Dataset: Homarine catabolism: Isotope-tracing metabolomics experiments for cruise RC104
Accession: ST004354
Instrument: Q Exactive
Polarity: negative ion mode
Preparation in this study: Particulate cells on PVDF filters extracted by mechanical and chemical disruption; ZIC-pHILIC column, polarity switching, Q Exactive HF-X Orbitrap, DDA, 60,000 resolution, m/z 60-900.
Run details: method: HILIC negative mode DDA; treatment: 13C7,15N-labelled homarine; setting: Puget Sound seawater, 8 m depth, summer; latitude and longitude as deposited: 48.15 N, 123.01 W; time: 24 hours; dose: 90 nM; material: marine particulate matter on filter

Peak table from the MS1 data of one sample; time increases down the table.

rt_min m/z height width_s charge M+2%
15.10 144.0556 4.2e4 8 - -
15.10 133.0397 3.1e4 10 - -
15.10 152.0456 3.0e4 10 - -
15.10 134.9149 3.0e4 9 - -
15.10 146.0714 3.0e4 10 - -
15.10 202.0728 3.0e4 10 - -
15.10 119.0239 2.9e4 10 - -
15.10 164.0457 2.2e4 6 - -
15.10 173.0462 2.1e4 9 - -
15.10 135.0302 1.8e4 8 - -
15.10 201.0776 1.7e4 8 - -
15.10 188.0571 1.4e4 6 - -
15.12 450.7913 4.0e4 11 - -
15.12 189.0775 3.8e4 12 - -
15.12 172.0621 2.7e4 10 - -
15.12 187.0620 2.3e4 11 - -
15.12 123.0189 2.1e4 9 - -
15.14 352.8236 4.7e4 8 - -
15.14 165.0185 2.9e4 20 - -
15.14 165.0397 2.3e4 8 - -
15.16 111.0076 3.8e4 8 - -
15.16 336.8589 3.6e4 10 - -
15.16 368.7885 1.6e4 8 - -
15.16 288.8321 1.6e4 22 - -
15.19 238.8913 3.2e4 17 - -
15.19 374.8056 2.2e4 11 - -
15.19 209.0089 1.4e4 10 - -
15.19 138.9365 1.4e4 9 - -
15.23 254.8562 5.9e4 19 - -
15.23 238.8785 2.3e4 18 - -
15.23 312.8470 2.0e4 15 - -
15.23 260.8733 1.8e4 18 - -
15.23 328.8245 1.7e4 25 - -
15.23 293.1759 1.6e4 30 - -
15.23 175.0240 1.5e4 6 - -
15.25 192.9094 1.2e5 13 - -
15.25 294.8488 3.2e4 17 - -
15.25 120.9367 1.9e4 16 - -
15.27 176.9318 4.6e4 50 - -
15.29 210.9075 2.9e4 32 - -
15.29 360.8211 1.4e4 22 - -
15.31 131.0351 5.5e4 9 - -
15.31 224.9058 3.0e4 69 - -
15.31 242.9042 2.0e4 53 - -
15.33 158.9336 8.8e4 51 - -
15.33 212.0191 3.1e4 13 - -
15.33 276.8799 2.0e4 43 - -
15.36 61.0007 8.4e4 5 - -
15.36 211.2796 4.3e4 8 - -
15.36 121.0283 3.2e4 16 - -
15.36 112.9844 2.7e4 34 - -
15.36 270.8757 1.5e4 16 - -
15.38 192.9094 1.0e5 22 - -
15.38 226.8852 4.3e4 32 - -
15.38 144.9445 1.9e4 14 - -
15.38 114.9005 1.3e4 56 - -
15.40 78.9578 1.6e4 90 - -
15.42 132.8668 3.0e4 30 - -
15.44 258.8817 5.0e4 68 - -
15.44 174.9077 1.9e4 34 - -
15.44 184.9373 1.4e4 33 - -
15.47 98.9478 1.9e4 27 - -
15.49 134.8638 2.0e4 17 - -
15.51 141.0004 6.7e4 11 - -
15.51 61.0162 2.3e4 22 - -
15.53 292.8575 3.4e4 53 - -
15.53 121.0283 3.2e4 8 - -
15.53 364.8461 1.5e4 35 - -
15.55 358.8292 2.5e4 32 - -
15.55 117.0909 1.5e4 90 - -
15.58 69.0081 1.6e4 8 - -
15.58 284.2676 1.4e4 59 - -
15.62 121.0283 3.6e4 10 - -
15.64 211.2797 4.4e4 20 - -
15.64 386.0335 1.4e4 17 - -
15.66 240.8705 1.8e4 28 - -
15.68 270.8756 1.8e4 37 - -
15.68 159.0303 1.5e4 13 - -
15.68 160.8918 1.5e4 18 - -
15.68 125.0708 1.4e4 20 - -
15.68 158.0351 1.4e4 26 - -
15.71 141.0004 7.2e4 17 - -
15.73 131.0352 8.3e4 14 - -
15.73 61.1149 6.8e4 22 - -
15.73 106.9425 1.6e4 40 - -
15.73 205.0728 1.5e4 20 - -
15.73 162.8925 1.4e4 17 - -
15.73 230.1044 1.4e4 17 - -
15.73 196.0625 1.4e4 15 - -
15.75 89.0132 2.4e4 11 - -
15.75 174.0664 2.1e4 22 - -
15.77 212.1225 1.7e4 34 - -
15.77 238.8698 1.4e4 16 - -
15.80 121.0283 3.5e4 7 - -
15.82 125.8992 1.4e4 17 - -
15.88 138.0662 5.0e4 25 - -
15.88 66.0085 4.4e4 16 - -
15.88 187.0618 3.1e4 8 - -
15.88 116.0242 3.0e4 23 - -
15.88 172.0620 2.8e4 24 - -
